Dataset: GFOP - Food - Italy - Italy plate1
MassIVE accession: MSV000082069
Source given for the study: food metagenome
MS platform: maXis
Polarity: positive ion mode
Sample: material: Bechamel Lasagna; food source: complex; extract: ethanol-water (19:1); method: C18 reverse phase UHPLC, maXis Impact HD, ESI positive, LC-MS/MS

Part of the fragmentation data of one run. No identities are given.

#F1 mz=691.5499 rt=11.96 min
(121.0987) 18; (293.2063) 24; (295.2190) 22; (321.2389) 31; (323.2587) 27; (397.3332) 28; (435.3014) 28; (449.3201) 36; (601.4755) 50; (603.4965) 35; (604.5068) 40; (689.5319) 452; (691.5483) 999

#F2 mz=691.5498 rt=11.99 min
(397.3290) 46; (411.3455) 76; (435.3108) 44; (603.4899) 41; (689.5355) 537; (691.5510) 999

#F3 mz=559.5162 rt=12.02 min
(559.3951) 27; (559.5169) 999

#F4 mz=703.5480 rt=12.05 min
(291.1925) 23; (293.2072) 54; (319.2255) 37; (321.2408) 72; (383.3187) 29; (384.3161) 24; (409.3347) 23; (419.2780) 24; (421.2932) 24; (433.3367) 21; (445.2928) 33; (475.3479) 22; (531.3973) 22; (547.4730) 39; (548.4832) 22; (559.4336) 33; (569.4557) 25; (587.4669) 26; (700.5209) 22; (701.5345) 661; (701.9794) 36; (703.5476) 999

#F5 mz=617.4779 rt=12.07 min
(313.2345) 57; (331.9521) 62; (423.3430) 50; (475.9867) 57; (479.3990) 64; (540.0048) 184; (558.0173) 66; (615.4960) 549; (615.5844) 242; (617.4765) 999

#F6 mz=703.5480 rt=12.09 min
(293.2088) 79; (321.2386) 77; (322.2457) 15; (383.3168) 39; (384.3228) 12; (411.3487) 34; (419.2792) 16; (445.2901) 13; (447.3096) 42; (475.3372) 54; (476.3424) 20; (503.3618) 17; (531.4010) 23; (559.4309) 23; (560.4358) 12; (565.4814) 16; (587.4630) 64; (588.4696) 20; (613.4745) 13; (700.5190) 17; (701.5320) 263; (703.5490) 999

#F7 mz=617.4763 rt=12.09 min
(313.2371) 55; (313.2742) 55; (475.9965) 51; (540.0051) 100; (615.4947) 999; (615.5764) 64; (617.4768) 551

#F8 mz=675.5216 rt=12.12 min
(127.0367) 41; (184.0725) 158; (327.2532) 46; (383.3147) 40; (393.2578) 68; (425.3258) 45; (549.4887) 262; (550.4911) 90; (571.4688) 109; (572.4754) 73; (675.5170) 999

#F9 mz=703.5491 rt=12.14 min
(99.0809) 20; (293.2076) 85; (294.2148) 15; (295.2198) 22; (321.2398) 78; (383.3141) 37; (409.3316) 14; (411.3423) 32; (419.2820) 13; (425.3281) 16; (447.3056) 89; (448.3076) 22; (449.3252) 21; (531.3980) 13; (561.4427) 13; (575.4975) 13; (587.4650) 36; (588.4759) 15; (615.5042) 22; (616.5073) 14; (701.5336) 68; (703.5502) 999

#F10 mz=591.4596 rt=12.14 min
(310.3126) 102; (313.2361) 54; (481.4293) 164; (482.4292) 54; (591.4606) 999

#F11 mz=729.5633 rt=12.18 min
(293.2065) 61; (294.2082) 19; (319.2250) 23; (321.2417) 50; (322.2466) 21; (409.3372) 18; (411.3472) 16; (437.3625) 25; (447.3068) 61; (448.3073) 21; (449.3242) 15; (613.4821) 21; (614.4843) 14; (641.5180) 29; (642.5135) 23; (661.5396) 75; (662.5369) 27; (685.4325) 24; (686.4409) 17; (726.5934) 15; (727.5479) 126; (729.5656) 999

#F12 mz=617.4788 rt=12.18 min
(313.2360) 134; (335.2206) 114; (507.4415) 170; (540.0063) 241; (558.0208) 153; (615.5092) 119; (615.5765) 234; (617.4776) 999

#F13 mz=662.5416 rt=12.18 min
(127.1046) 33; (183.1742) 50; (239.2368) 27; (311.2894) 28; (355.2853) 58; (383.3145) 216; (384.3184) 42; (405.2959) 126; (411.3452) 165; (433.3279) 87; (434.3195) 29; (439.3718) 75; (461.3593) 62; (467.4081) 29; (489.3812) 31; (495.4390) 90; (496.4429) 36; (517.4202) 92; (523.4740) 96; (524.4791) 36; (545.4531) 35; (662.5426) 999

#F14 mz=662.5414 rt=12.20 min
(123.1190) 61; (127.1113) 59; (211.2044) 61; (383.3160) 187; (384.3176) 77; (405.2977) 143; (406.2981) 70; (411.3432) 244; (412.3584) 85; (433.3291) 114; (439.3797) 73; (461.3562) 80; (467.4102) 86; (495.4383) 60; (517.4280) 124; (523.4750) 123; (524.4709) 49; (545.4570) 99; (662.5424) 999

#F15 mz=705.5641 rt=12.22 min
(293.2079) 61; (295.2238) 27; (321.2396) 75; (323.2534) 25; (383.3163) 36; (384.3158) 24; (405.2967) 23; (409.3306) 33; (411.3464) 35; (419.2766) 26; (437.3602) 32; (449.3249) 57; (589.4810) 48; (615.4993) 33; (616.4982) 27; (702.5394) 28; (703.5483) 765; (705.5645) 999

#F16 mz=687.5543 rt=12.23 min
(149.1301) 27; (383.3135) 120; (384.3184) 76; (405.2976) 75; (409.3270) 69; (410.3372) 75; (411.3451) 71; (412.3532) 74; (413.3451) 30; (437.3576) 52; (438.3655) 45; (440.3785) 31; (466.4034) 26; (487.3774) 37; (493.4187) 32; (515.4089) 35; (543.4415) 26; (549.4902) 54; (550.4904) 66; (578.5192) 53; (685.4354) 115; (687.5548) 999

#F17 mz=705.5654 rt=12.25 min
(293.2090) 58; (295.2198) 35; (321.2389) 102; (383.3163) 53; (409.3311) 85; (410.3282) 31; (411.3474) 73; (419.2727) 36; (447.3037) 39; (449.3209) 51; (589.4828) 50; (615.4962) 35; (703.5483) 955; (705.5652) 999

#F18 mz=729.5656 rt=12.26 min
(293.2103) 26; (319.2201) 103; (320.2279) 39; (321.2425) 63; (409.3292) 72; (410.3356) 41; (411.3501) 41; (437.3643) 33; (447.3044) 40; (449.3210) 54; (459.3424) 29; (473.3222) 40; (603.5452) 39; (613.4825) 68; (614.4800) 29; (661.5394) 65; (662.5415) 58; (685.4422) 29; (686.4350) 30; (726.5929) 28; (727.5509) 41; (729.5662) 999

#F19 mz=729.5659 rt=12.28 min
(295.2257) 47; (319.2238) 79; (320.2339) 58; (321.2411) 73; (383.3093) 32; (409.3308) 65; (411.3458) 57; (427.3422) 47; (437.3612) 53; (449.3270) 34; (473.3228) 52; (474.3347) 40; (613.4852) 35; (614.4880) 31; (615.4980) 41; (616.4966) 37; (643.5205) 32; (661.5405) 82; (662.5427) 72; (685.4388) 31; (727.5523) 49; (729.5649) 999

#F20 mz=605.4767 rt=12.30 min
(155.1383) 94; (355.2823) 120; (377.2588) 54; (383.3231) 93; (405.2967) 54; (411.3436) 123; (433.3284) 160; (439.3745) 105; (605.4777) 999

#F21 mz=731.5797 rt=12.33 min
(265.2526) 26; (319.2243) 68; (321.2383) 103; (323.2557) 36; (409.3284) 39; (411.3520) 36; (437.3561) 36; (473.3156) 27; (641.5241) 26; (643.5157) 33; (729.5649) 771; (731.5798) 999

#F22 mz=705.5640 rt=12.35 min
(295.2239) 33; (321.2395) 38; (323.2574) 30; (383.3206) 53; (409.3345) 94; (411.3474) 120; (437.3652) 29; (449.3178) 53; (603.5288) 32; (615.5103) 60; (617.5128) 59; (703.5502) 514; (705.5640) 999

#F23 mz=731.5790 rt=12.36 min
(319.2229) 104; (321.2422) 114; (323.2552) 54; (409.3360) 46; (411.3457) 61; (473.3236) 41; (729.5649) 999; (731.5787) 922

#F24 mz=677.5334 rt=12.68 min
(155.0648) 50; (184.0707) 108; (211.2043) 37; (327.2497) 90; (393.2640) 26; (421.2952) 77; (449.3284) 40; (523.4738) 155; (524.4816) 70; (545.4532) 87; (546.4634) 29; (551.5089) 30; (573.4890) 28; (675.5089) 60; (677.5323) 999

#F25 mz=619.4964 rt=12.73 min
(455.9831) 172; (477.9875) 424; (540.0046) 678; (558.0137) 202; (617.5099) 297; (619.4904) 999

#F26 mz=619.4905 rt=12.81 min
(475.9940) 114; (477.9895) 159; (540.0044) 367; (617.5140) 416; (619.4946) 999

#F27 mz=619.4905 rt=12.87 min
(95.0865) 23; (225.2220) 25; (327.2555) 29; (341.2655) 39; (349.2298) 33; (355.2818) 78; (363.2480) 41; (369.2961) 61; (377.2633) 50; (391.2799) 30; (393.9703) 31; (405.3003) 26; (413.9724) 22; (477.9901) 26; (509.4540) 149; (510.4608) 57; (531.4402) 62; (532.4380) 31; (540.0108) 68; (558.0186) 52; (619.4924) 999

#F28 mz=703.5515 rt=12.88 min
(127.0371) 50; (355.2895) 42; (381.3026) 51; (421.2919) 94; (447.3120) 46; (448.3123) 34; (577.5237) 132; (578.5201) 79; (599.5022) 108; (600.4978) 60; (701.5487) 102; (703.5498) 999

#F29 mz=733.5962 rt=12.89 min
(293.2103) 45; (321.2406) 104; (323.2557) 54; (411.3406) 37; (437.3634) 30; (439.3769) 31; (447.3070) 57; (475.3421) 37; (615.4922) 31; (730.5710) 103; (731.5803) 999; (733.5956) 959

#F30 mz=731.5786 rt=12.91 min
(293.2036) 23; (295.2199) 18; (321.2416) 78; (322.2451) 42; (323.2566) 45; (339.2921) 19; (411.3452) 44; (412.3510) 22; (447.3100) 62; (448.3203) 19; (449.3193) 28; (475.3342) 30; (478.3521) 20; (505.3934) 19; (561.4688) 18; (603.5330) 23; (615.5104) 18; (625.5250) 18; (626.5195) 19; (643.5388) 32; (729.5654) 178; (731.5793) 999

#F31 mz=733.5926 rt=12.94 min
(295.2229) 39; (321.2384) 145; (322.2452) 33; (323.2540) 35; (411.3470) 56; (433.3328) 32; (447.3074) 32; (475.3420) 33; (617.5051) 38; (730.5728) 80; (731.5795) 977; (733.5962) 999

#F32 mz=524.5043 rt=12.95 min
(95.0844) 39; (250.2485) 39; (262.2507) 42; (268.2622) 47; (270.2777) 472; (271.2823) 58; (280.2636) 187; (281.2663) 55; (282.2810) 85; (283.2610) 447; (284.2671) 138; (298.2703) 138; (299.2747) 66; (300.2871) 49; (381.3324) 40; (522.5971) 999; (524.5039) 88

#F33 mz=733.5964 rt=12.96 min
(239.2362) 17; (293.2095) 35; (295.2194) 26; (321.2402) 63; (322.2415) 18; (323.2555) 44; (411.3511) 39; (433.3273) 22; (439.3805) 26; (449.3177) 27; (461.3637) 17; (475.3399) 17; (477.3607) 42; (478.3602) 19; (505.3799) 28; (561.4457) 18; (589.4724) 17; (615.5005) 21; (617.5183) 28; (730.5740) 71; (731.5811) 503; (733.5975) 999

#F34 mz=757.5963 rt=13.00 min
(319.2245) 96; (320.2306) 28; (321.2385) 55; (323.2542) 28; (437.3609) 46; (439.3750) 43; (455.2149) 67; (457.2336) 72; (465.3858) 34; (473.3267) 22; (475.3427) 32; (477.3540) 31; (501.3481) 41; (529.3891) 28; (585.4512) 34; (613.4815) 34; (621.4838) 31; (641.5183) 21; (691.5490) 21; (692.5793) 22; (755.5869) 58; (757.5972) 999

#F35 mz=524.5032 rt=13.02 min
(270.2794) 483; (271.2788) 45; (280.2616) 159; (281.2627) 38; (282.2800) 39; (283.2617) 347; (284.2614) 70; (298.2751) 168; (298.3472) 31; (522.5989) 999; (524.4996) 84

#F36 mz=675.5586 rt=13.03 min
(184.0703) 250; (383.3152) 118; (397.3411) 45; (411.3453) 58; (433.3271) 57; (565.5162) 73; (605.5084) 94; (672.5239) 91; (673.5383) 217; (675.5553) 999

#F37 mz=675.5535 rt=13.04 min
(184.0731) 382; (185.0756) 41; (383.3173) 63; (397.3304) 132; (405.3022) 57; (411.3521) 68; (419.3162) 67; (509.4677) 49; (565.5200) 62; (566.5212) 53; (605.5113) 160; (606.5134) 40; (672.5247) 124; (673.5418) 189; (675.5556) 999

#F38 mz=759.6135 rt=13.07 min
(164.0065) 110; (319.2230) 72; (321.2360) 48; (439.2208) 39; (439.3762) 31; (455.2143) 111; (457.2339) 166; (458.2386) 39; (477.3552) 57; (529.3888) 38; (599.5016) 63; (621.4876) 102; (622.4942) 36; (641.5121) 34; (675.5618) 42; (719.4626) 37; (757.5975) 964; (759.6105) 999

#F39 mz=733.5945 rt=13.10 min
(164.0031) 24; (304.2642) 75; (306.2800) 32; (321.2407) 15; (323.2513) 64; (411.3470) 23; (433.3338) 15; (439.3800) 17; (477.3525) 24; (478.3592) 19; (561.4498) 16; (595.4729) 32; (605.5264) 19; (615.4987) 17; (617.5167) 44; (618.5151) 22; (675.5572) 59; (676.5557) 30; (693.4471) 29; (730.5643) 35; (731.5801) 247; (733.5972) 999

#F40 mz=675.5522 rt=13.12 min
(184.0723) 999; (185.0752) 69; (565.5178) 34; (675.5545) 415

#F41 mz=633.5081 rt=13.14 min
(155.1423) 64; (365.1054) 50; (383.3151) 63; (384.3172) 79; (411.3509) 97; (433.3248) 62; (439.3811) 104; (440.3826) 50; (467.4060) 52; (495.4426) 86; (631.5318) 133; (633.5084) 999
